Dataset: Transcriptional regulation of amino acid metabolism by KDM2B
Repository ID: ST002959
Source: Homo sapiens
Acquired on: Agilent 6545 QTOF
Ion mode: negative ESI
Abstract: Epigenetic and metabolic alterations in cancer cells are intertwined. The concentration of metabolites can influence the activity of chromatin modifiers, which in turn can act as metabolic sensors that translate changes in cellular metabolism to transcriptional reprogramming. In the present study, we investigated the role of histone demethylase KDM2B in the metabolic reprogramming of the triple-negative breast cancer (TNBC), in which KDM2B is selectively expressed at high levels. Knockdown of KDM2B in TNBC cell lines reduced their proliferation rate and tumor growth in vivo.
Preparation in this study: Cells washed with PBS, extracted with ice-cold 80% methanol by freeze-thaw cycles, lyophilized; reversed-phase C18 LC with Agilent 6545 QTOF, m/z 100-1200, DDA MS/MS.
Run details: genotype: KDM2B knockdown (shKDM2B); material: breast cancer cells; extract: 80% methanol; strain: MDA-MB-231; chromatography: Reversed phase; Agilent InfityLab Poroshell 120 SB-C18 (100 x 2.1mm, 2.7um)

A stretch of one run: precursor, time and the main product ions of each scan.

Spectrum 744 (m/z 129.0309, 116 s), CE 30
105.8868[100] 60.9153[84] 117.1183[84]

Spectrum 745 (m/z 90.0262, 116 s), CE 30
90.0259[100] 71.0124[32] 87.0075[27] 72.9916[13] 60.9911[6]

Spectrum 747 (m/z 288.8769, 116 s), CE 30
128.0344[100] 160.8403[85] 200.0568[58] 157.8620[9] 170.0437[6] 125.8720[5]

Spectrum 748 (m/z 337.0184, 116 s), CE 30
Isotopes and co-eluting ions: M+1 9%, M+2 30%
128.0344[100] 185.9944[89] 279.0583[10]

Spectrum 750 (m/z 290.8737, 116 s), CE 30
128.0344[100] 200.0568[43] 162.8380[41] 201.0593[6] 129.0379[6] 170.0456[6]

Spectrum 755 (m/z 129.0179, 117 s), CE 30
69.8640[100] 79.3059[20] 117.0186[19] 57.1229[18] 83.8455[16] 53.8556[16]

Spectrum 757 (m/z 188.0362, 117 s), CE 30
128.0344[100] 82.0282[12] 129.0380[10]

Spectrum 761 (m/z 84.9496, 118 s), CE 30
84.9494[100] 68.9546[5] 70.8118[3]

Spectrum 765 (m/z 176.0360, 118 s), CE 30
78.9574[100] 158.9247[41] 101.0035[25] 146.0258[21] 100.0078[6] 133.0309[4]

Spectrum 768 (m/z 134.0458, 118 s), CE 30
134.0466[100] 107.0350[14] 123.9663[8] 96.5711[7] 66.4609[6] 65.5756[6] 102.1700[6]

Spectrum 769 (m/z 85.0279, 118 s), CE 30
68.9547[100] 54.3114[25] 72.1467[22] 65.7351[20]

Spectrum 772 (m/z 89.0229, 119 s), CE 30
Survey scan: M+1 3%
89.0233[100] 69.9166[6] 71.0123[4] 87.0075[2]
